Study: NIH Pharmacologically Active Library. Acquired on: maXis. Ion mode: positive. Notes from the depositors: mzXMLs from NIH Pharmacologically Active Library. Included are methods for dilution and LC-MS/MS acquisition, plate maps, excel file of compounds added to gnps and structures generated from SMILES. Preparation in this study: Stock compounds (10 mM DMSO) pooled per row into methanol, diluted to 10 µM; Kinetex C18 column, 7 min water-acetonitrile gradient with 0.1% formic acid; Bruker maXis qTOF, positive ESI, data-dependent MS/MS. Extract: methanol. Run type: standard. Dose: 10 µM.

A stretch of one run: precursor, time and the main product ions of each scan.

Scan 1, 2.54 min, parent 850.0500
  243.000 | 74
  317.934 | 79
  359.933 | 81
  543.961 | 133
  563.954 | 77
  564.961 | 74
  584.016 | 94
  635.952 | 79
  655.954 | 97
  695.992 | 111
  778.936 | 82
  808.002 | 1000
  808.999 | 406
  818.214 | 77

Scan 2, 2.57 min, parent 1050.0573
  55.056 | 362
  129.035 | 370
  129.053 | 1000
  129.893 | 307
  197.989 | 449
  238.114 | 346
  331.068 | 354
  388.818 | 457
  410.010 | 402
  508.700 | 331
  789.946 | 339
  894.966 | 346
  921.972 | 307
  1005.363 | 307

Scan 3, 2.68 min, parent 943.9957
  215.023 | 333
  281.147 | 347
  289.928 | 340
  442.477 | 299
  444.217 | 340
  498.481 | 299
  499.490 | 271
  526.504 | 257
  560.808 | 236
  657.673 | 257
  657.923 | 271
  677.993 | 361
  712.551 | 236
  944.001 | 1000

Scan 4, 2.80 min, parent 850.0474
  164.958 | 63
  173.995 | 66
  225.004 | 62
  319.943 | 89
  431.951 | 124
  563.951 | 156
  583.950 | 98
  655.878 | 69
  675.981 | 216
  676.964 | 68
  693.979 | 97
  808.000 | 1000
  808.989 | 187
  810.018 | 128

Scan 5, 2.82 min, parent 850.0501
  161.018 | 87
  173.993 | 92
  227.933 | 83
  255.954 | 99
  256.961 | 85
  300.981 | 90
  319.058 | 110
  359.944 | 92
  451.939 | 111
  675.960 | 125
  675.997 | 219
  790.936 | 106
  807.996 | 1000
  809.019 | 240

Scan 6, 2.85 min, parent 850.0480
  132.982 | 92
  162.029 | 96
  234.976 | 111
  237.947 | 92
  396.889 | 115
  471.951 | 138
  543.570 | 117
  563.987 | 218
  635.990 | 105
  675.975 | 207
  677.016 | 117
  807.998 | 1000
  808.123 | 125
  808.994 | 335

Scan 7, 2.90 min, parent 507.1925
  137.874 | 303
  180.035 | 285
  228.914 | 260
  264.983 | 303
  265.087 | 1000
  266.095 | 503
  269.140 | 249
  284.910 | 273
  297.088 | 255
  331.231 | 273
  333.884 | 267
  341.264 | 352
  365.125 | 249
  397.977 | 249

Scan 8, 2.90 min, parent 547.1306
  115.960 | 1000
  157.094 | 585
  181.987 | 490
  185.075 | 538
  204.949 | 387
  213.075 | 434
  245.729 | 396
  247.927 | 396
  277.924 | 425
  279.038 | 434
  319.958 | 509
  336.066 | 462
  349.051 | 490
  354.231 | 462

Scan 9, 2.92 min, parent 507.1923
  151.008 | 72
  154.090 | 103
  181.006 | 107
  223.035 | 78
  250.176 | 82
  255.060 | 97
  265.088 | 1000
  266.092 | 138
  268.145 | 84
  275.010 | 68
  275.132 | 82
  277.176 | 88
  311.257 | 66
  323.213 | 60

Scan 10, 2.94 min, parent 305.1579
  85.953 | 135
  85.988 | 138
  95.087 | 145
  109.073 | 169
  160.909 | 145
  179.043 | 163
  181.923 | 126
  185.861 | 132
  191.107 | 120
  199.990 | 188
  263.175 | 132
  293.903 | 135
  303.143 | 132
  305.156 | 1000

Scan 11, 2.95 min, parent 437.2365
  120.997 | 266
  128.001 | 253
  155.006 | 342
  171.099 | 468
  184.098 | 285
  189.063 | 240
  206.093 | 266
  309.027 | 209
  325.274 | 222
  375.130 | 367
  375.157 | 272
  402.164 | 215
  407.760 | 291
  437.235 | 1000

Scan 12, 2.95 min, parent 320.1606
  101.025 | 206
  106.055 | 258
  120.058 | 1000
  122.055 | 387
  123.119 | 253
  123.832 | 320
  135.088 | 222
  146.922 | 268
  172.110 | 268
  175.914 | 268
  209.067 | 217
  275.112 | 237
  288.070 | 237
  296.889 | 237

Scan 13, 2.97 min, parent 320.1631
  45.974 | 224
  105.067 | 271
  106.022 | 234
  110.968 | 219
  120.057 | 1000
  121.100 | 255
  134.098 | 224
  145.106 | 214
  151.005 | 255
  201.067 | 214
  213.159 | 229
  241.065 | 260
  261.119 | 219
  264.064 | 255

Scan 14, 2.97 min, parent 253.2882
  99.046 | 335
  120.056 | 533
  120.073 | 506
  122.056 | 1000
  124.122 | 329
  145.059 | 355
  158.976 | 355
  165.962 | 303
  167.915 | 375
  169.009 | 296
  172.105 | 395
  184.115 | 290
  202.109 | 651
  208.122 | 296

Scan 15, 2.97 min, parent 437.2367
  172.123 | 191
  176.194 | 183
  197.074 | 202
  239.122 | 122
  245.093 | 172
  293.115 | 115
  295.201 | 179
  299.229 | 130
  342.232 | 115
  351.241 | 160
  359.182 | 141
  421.212 | 145
  435.228 | 210
  437.234 | 1000

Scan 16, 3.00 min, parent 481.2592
  123.075 | 205
  142.940 | 337
  170.994 | 268
  206.088 | 283
  232.857 | 127
  240.944 | 161
  263.153 | 176
  309.210 | 132
  313.205 | 205
  335.035 | 137
  397.151 | 190
  425.278 | 151
  478.833 | 166
  481.262 | 1000

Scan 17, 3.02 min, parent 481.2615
  154.103 | 191
  186.953 | 126
  220.131 | 146
  286.987 | 142
  312.990 | 163
  331.217 | 163
  371.247 | 150
  397.786 | 138
  405.220 | 138
  425.159 | 126
  430.432 | 199
  474.739 | 179
  479.229 | 175
  481.256 | 1000

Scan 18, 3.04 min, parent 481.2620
  202.894 | 136
  220.944 | 139
  255.060 | 139
  270.098 | 139
  275.214 | 159
  281.273 | 132
  284.752 | 146
  327.176 | 132
  334.998 | 183
  364.167 | 132
  375.107 | 183
  382.743 | 166
  468.407 | 142
  481.264 | 1000

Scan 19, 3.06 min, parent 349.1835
  122.057 | 352
  123.084 | 519
  123.113 | 343
  124.999 | 417
  162.971 | 296
  171.096 | 472
  171.125 | 444
  178.091 | 389
  195.103 | 398
  201.107 | 435
  206.116 | 352
  262.137 | 380
  347.172 | 324
  349.184 | 1000

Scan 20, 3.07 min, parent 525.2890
  106.965 | 88
  163.151 | 86
  215.061 | 113
  230.966 | 95
  236.017 | 119
  306.064 | 93
  329.202 | 121
  335.260 | 95
  368.789 | 93
  369.102 | 97
  391.208 | 91
  413.932 | 119
  489.893 | 91
  525.288 | 1000

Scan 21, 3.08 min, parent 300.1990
  96.040 | 570
  99.044 | 593
  101.025 | 535
  101.057 | 523
  102.092 | 1000
  115.033 | 604
  128.976 | 616
  143.094 | 640
  145.043 | 593
  161.068 | 616
  168.058 | 640
  202.115 | 896
  245.146 | 1000
  259.123 | 535

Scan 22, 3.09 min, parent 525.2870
  77.072 | 180
  128.102 | 190
  142.937 | 177
  156.090 | 167
  171.026 | 180
  222.099 | 136
  223.841 | 173
  242.926 | 163
  250.913 | 160
  301.067 | 187
  311.253 | 272
  368.980 | 136
  385.247 | 143
  525.287 | 1000

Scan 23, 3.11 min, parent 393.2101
  111.042 | 43
  122.075 | 42
  123.113 | 44
  149.023 | 101
  150.089 | 42
  175.086 | 42
  183.039 | 45
  190.113 | 45
  202.093 | 45
  249.157 | 51
  259.712 | 42
  282.072 | 43
  380.997 | 45
  393.210 | 1000

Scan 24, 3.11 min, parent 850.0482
  182.988 | 104
  197.093 | 117
  202.106 | 174
  245.152 | 158
  319.926 | 127
  324.212 | 102
  485.264 | 102
  523.947 | 113
  543.953 | 164
  545.009 | 109
  675.966 | 182
  807.382 | 125
  808.001 | 1000
  809.006 | 465

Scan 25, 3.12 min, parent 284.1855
  99.049 | 176
  102.093 | 145
  114.074 | 102
  115.060 | 113
  117.003 | 113
  123.118 | 278
  126.052 | 161
  127.067 | 113
  143.092 | 147
  145.051 | 1000
  162.083 | 114
  202.107 | 751
  203.111 | 154
  240.120 | 158

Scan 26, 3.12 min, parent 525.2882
  102.092 | 107
  141.097 | 96
  180.043 | 107
  183.055 | 91
  241.074 | 96
  267.982 | 89
  332.214 | 93
  342.998 | 105
  351.181 | 129
  386.471 | 161
  410.843 | 105
  411.102 | 147
  520.352 | 105
  525.290 | 1000

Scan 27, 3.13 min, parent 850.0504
  188.095 | 71
  202.107 | 131
  285.181 | 73
  319.947 | 72
  431.963 | 78
  447.676 | 76
  563.964 | 119
  645.455 | 77
  655.972 | 111
  675.979 | 252
  693.970 | 76
  769.468 | 94
  807.999 | 1000
  808.997 | 281

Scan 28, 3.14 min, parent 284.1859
  66.099 | 231
  95.085 | 227
  101.025 | 278
  102.094 | 431
  120.025 | 204
  121.945 | 213
  123.124 | 472
  143.096 | 449
  145.048 | 838
  149.094 | 227
  171.085 | 375
  202.105 | 1000
  208.087 | 241
  231.072 | 208

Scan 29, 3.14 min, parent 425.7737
  123.116 | 764
  124.124 | 557
  143.095 | 519
  156.103 | 500
  168.051 | 519
  173.143 | 538
  184.135 | 1000
  202.109 | 991
  217.159 | 509
  246.156 | 557
  285.185 | 727
  324.216 | 915
  327.226 | 547
  331.204 | 642

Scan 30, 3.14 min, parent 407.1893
  105.045 | 106
  183.052 | 120
  191.118 | 1000
  191.159 | 112
  192.115 | 120
  207.120 | 139
  209.007 | 142
  212.016 | 112
  230.080 | 125
  258.117 | 112
  275.152 | 153
  335.162 | 114
  347.157 | 117
  407.189 | 316
